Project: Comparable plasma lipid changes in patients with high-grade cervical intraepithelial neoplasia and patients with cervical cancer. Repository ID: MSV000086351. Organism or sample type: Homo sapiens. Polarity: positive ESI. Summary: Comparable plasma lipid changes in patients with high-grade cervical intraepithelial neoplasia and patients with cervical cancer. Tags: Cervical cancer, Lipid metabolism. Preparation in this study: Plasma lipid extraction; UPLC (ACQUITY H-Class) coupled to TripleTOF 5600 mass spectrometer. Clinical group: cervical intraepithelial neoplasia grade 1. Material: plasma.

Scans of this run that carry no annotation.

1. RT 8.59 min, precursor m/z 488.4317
430.3841/1000; 488.4269/869; 488.4332/840; 430.3724/619; 430.3900/509; 430.3988/202; 59.0657/148; 327.2491/61

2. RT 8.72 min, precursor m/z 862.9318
806.5615/1000; 806.5696/870; 806.5455/577; 806.5334/252; 806.5977/211; 803.9995/81; 806.5134/81

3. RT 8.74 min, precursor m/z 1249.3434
1249.3351/1000; 1249.3501/902; 829.5547/392; 829.5751/392; 807.5609/196; 829.5018/196

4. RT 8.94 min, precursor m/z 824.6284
766.5549/1000; 824.6259/671; 766.5745/585; 824.6340/545; 824.6178/504; 766.5862/500; 766.5940/415; 766.5314/252; 766.6057/167

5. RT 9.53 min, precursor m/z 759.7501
184.0730/1000; 757.2101/233

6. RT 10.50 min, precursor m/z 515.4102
515.4115/1000; 329.2147/558; 143.0143/430; 329.2070/309; 329.2224/309; 329.1967/188

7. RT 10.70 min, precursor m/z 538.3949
538.4017/1000; 538.3919/934; 520.5054/732; 520.5151/464; 520.5215/464; 505.1129/268; 521.1310/268

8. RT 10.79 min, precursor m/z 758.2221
758.2181/1000; 734.5645/608; 756.5422/608; 184.0753/392

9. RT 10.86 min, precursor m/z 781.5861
781.5837/1000; 781.5758/688; 760.5901/66; 779.5508/66

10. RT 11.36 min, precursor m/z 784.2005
184.0770/1000; 184.0655/323; 743.3324/323; 760.5381/323; 760.5809/323; 766.6208/323; 767.8849/323; 770.5614/323; 782.1551/323

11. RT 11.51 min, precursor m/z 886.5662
886.5757/1000; 886.5673/449; 842.5592/295; 786.5844/246; 786.6002/198; 842.5305/150; 786.5606/97; 844.6234/97

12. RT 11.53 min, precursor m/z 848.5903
848.5780/1000; 848.5986/862; 848.5862/826; 790.6273/455; 790.6075/366; 790.6154/272

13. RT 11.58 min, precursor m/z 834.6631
834.6572/1000; 834.6653/561; 834.6735/561; 776.5977/535; 776.6213/447; 776.6292/447; 776.5819/360; 788.5618/272

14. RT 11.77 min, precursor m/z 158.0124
98.9743/1000; 158.0117/984; 98.9785/612; 158.0153/542; 98.9813/292; 54.9925/65; 81.9610/65; 54.9998/62; 97.9872/62; 113.9817/34; 54.9883/31

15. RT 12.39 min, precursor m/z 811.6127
811.6165/1000; 753.5638/110; 753.5405/71

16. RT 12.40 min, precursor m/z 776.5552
776.5626/1000; 752.5641/285; 733.5195/139; 752.5408/139; 140.0691/69

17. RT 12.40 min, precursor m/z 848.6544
848.6390/1000; 848.6637/680; 848.6555/655; 848.6266/509; 848.6760/327; 848.6184/294; 848.5938/189; 848.4620/156; 848.5155/130; 848.7131/113; 848.4826/105; 848.5073/105

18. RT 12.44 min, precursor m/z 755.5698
755.5626/1000; 755.5704/891; 361.2570/34; 394.2936/34; 409.8837/34; 753.1916/34

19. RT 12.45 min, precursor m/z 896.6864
896.6953/1000; 896.6826/995; 838.6252/605; 838.6456/497; 838.6170/384; 838.6538/330; 838.5966/222; 838.5801/168

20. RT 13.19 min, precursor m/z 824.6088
824.6174/1000; 824.6093/550; 824.6012/534; 822.0431/105; 184.0636/52

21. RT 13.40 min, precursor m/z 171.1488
171.1485/1000; 171.1521/562; 72.0426/60; 89.0698/60; 89.0764/60; 112.0934/60; 55.0574/30; 58.0675/30

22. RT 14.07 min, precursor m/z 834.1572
834.1555/1000; 834.1677/597; 834.1432/532; 834.1840/470; 834.1269/293; 834.6493/231; 834.6371/200; 834.6085/172; 834.6289/172; 834.2045/144; 834.5922/144; 833.6577/115; 834.0086/115; 834.6166/115; 834.0372/87

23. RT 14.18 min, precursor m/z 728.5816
728.5828/1000; 728.5904/515; 728.5751/317; 711.5636/76; 149.0250/38; 669.1699/38; 670.4460/38; 679.4538/38; 682.6137/38; 695.0621/38; 711.5259/38

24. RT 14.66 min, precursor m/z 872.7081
872.6993/1000; 812.6028/196; 812.5948/127

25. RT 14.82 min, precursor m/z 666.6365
666.6324/1000; 648.6288/892; 666.6397/727; 648.6432/580; 648.6108/576; 648.5964/221

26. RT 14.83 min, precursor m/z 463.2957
463.2999/1000; 446.1274/500; 446.1125/451; 446.1215/451; 179.0227/201; 430.0905/201; 59.0635/98

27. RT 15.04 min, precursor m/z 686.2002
686.1934/1000; 686.2008/1000; 241.0010/89

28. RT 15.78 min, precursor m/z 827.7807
827.7316/1000; 827.7113/664; 827.6991/516; 827.7397/475; 827.7520/475; 827.7682/470; 827.7845/470; 827.6870/378; 827.6747/281; 827.8007/235; 827.8089/235; 827.6463/189; 827.6544/189; 827.6179/92; 827.8210/92; 827.9308/46

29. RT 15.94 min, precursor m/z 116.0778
74.0983/1000; 72.0824/50

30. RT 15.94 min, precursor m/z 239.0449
239.0486/1000; 239.0442/555; 179.0246/507; 179.0208/376; 137.9984/177; 133.0868/132; 138.0033/132; 161.9991/132; 180.9904/132; 180.9980/132

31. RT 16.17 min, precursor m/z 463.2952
463.2940/1000; 446.1187/518; 446.1127/397; 179.0207/121; 342.0111/121; 405.2549/121; 430.0789/121

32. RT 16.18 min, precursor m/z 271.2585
271.2610/1000; 271.2564/842; 229.1162/113

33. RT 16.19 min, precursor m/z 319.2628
319.2625/1000; 319.2575/792; 319.2499/537; 319.2752/415; 319.2121/293; 319.2247/293; 319.1893/244; 319.1161/207; 319.1263/207; 319.1616/207; 319.1767/207; 319.0480/171; 319.0707/171; 319.0783/171; 319.1717/171; 319.2373/171; 319.1060/122

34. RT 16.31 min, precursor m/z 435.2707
435.2751/1000; 435.2662/928; 179.0205/225; 179.0262/188; 179.0319/109; 301.1407/109; 377.2095/109; 137.9964/72; 157.0823/72; 377.0202/72; 377.1135/72

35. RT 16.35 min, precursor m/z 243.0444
243.0429/1000; 183.0220/751; 141.9934/249; 183.0297/249; 183.0125/208; 184.9903/208; 141.9901/167; 165.9939/167; 184.9865/167; 184.9942/167; 124.9683/127; 183.9694/127; 187.1431/82

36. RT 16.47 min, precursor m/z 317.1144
317.1120/1000; 179.0299/98; 300.2926/98; 59.0698/49

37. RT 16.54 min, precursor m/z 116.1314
74.0983/1000; 72.0824/55

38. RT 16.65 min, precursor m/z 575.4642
575.4611/1000; 575.4678/701; 493.2500/230; 59.0601/172; 59.0656/172

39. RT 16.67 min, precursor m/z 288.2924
288.2883/1000; 288.2931/515; 271.2652/442; 271.2582/333; 271.2536/261; 271.2722/188; 213.1567/145; 271.2256/145; 159.1325/109; 229.1672/72; 253.2222/72

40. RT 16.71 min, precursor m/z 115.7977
74.0980/1000; 72.0808/37

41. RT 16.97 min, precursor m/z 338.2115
338.2091/1000; 59.0601/332; 60.0688/166; 60.0644/125

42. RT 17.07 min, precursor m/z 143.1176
143.1170/1000; 84.0787/145; 84.0838/145; 102.0894/145; 97.1039/93; 97.9942/93; 101.1024/93; 55.0564/47

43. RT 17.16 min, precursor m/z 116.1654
74.0993/1000; 72.0845/55

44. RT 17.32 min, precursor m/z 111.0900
111.0904/1000; 111.0933/544; 68.0543/81; 70.0715/81; 83.0608/81; 55.0626/40; 57.0769/40; 68.0473/40; 69.0709/40; 69.0803/40; 70.0667/40; 81.0489/40; 83.0003/40; 93.0781/40; 94.0635/40; 95.0555/40; 96.0637/40; 109.0359/40

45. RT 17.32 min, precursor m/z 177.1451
177.1482/1000; 177.1426/554; 101.0981/446; 59.0513/391; 101.1023/223; 149.0215/223; 101.0938/168; 159.1432/168; 159.9695/109; 57.0310/54

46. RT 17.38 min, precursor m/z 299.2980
299.2965/1000; 241.0420/755; 241.0464/647; 299.3014/353; 181.0221/304; 241.0332/255; 181.0259/196; 240.9894/147

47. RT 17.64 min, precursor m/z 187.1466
169.9672/1000; 187.1428/464; 127.9552/333; 145.0994/333; 104.9889/268; 104.9961/268; 104.9932/203; 83.0877/131; 88.0206/131; 105.0280/131

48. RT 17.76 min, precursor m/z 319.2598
319.2572/1000; 259.1132/103; 274.9757/103

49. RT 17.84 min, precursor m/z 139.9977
98.9754/1000; 139.9968/570; 98.9782/523; 122.9687/430; 98.9712/336; 122.9656/290; 121.9587/140

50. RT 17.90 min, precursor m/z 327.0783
327.0753/1000; 327.0804/729; 250.9950/237; 174.9944/215; 251.0062/215; 174.9888/196; 98.9856/137

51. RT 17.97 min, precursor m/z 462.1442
445.1160/1000; 462.1507/902; 445.1071/750; 445.1249/652; 462.1386/500; 445.1309/451; 445.1398/451; 445.1011/348; 429.1003/299; 429.0857/250; 341.0159/201; 429.0740/152; 147.0686/98; 341.0055/98; 376.8387/98

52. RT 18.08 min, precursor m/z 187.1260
187.1256/1000; 128.9497/103; 145.0911/103; 59.0589/52; 71.9897/52; 88.0167/52; 88.0312/52; 89.0403/52; 105.0251/52; 127.0475/52; 127.0634/52; 128.0911/52; 131.0891/52

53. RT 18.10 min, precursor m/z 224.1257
224.1218/1000; 165.0504/152; 207.1616/152; 93.0727/98; 51.0346/49; 58.0654/49; 135.0825/49; 139.0024/49; 140.0438/49; 140.1224/49; 141.1008/49; 149.1199/49; 150.0253/49; 208.0227/49

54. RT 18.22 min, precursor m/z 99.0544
54.9873/1000; 54.9957/1000; 58.0784/1000; 96.9954/677; 99.0531/645; 58.0644/322

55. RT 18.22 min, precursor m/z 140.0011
98.9771/1000; 98.9715/559; 97.0023/113; 58.0719/108; 54.9915/54; 59.0667/54; 82.0660/54; 98.0502/54; 98.0698/54; 99.0587/54

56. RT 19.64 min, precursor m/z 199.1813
158.0135/1000; 158.0082/737; 98.9757/314; 158.0046/314; 158.0206/263; 98.9827/160; 111.1188/103; 157.0949/103; 157.9745/103
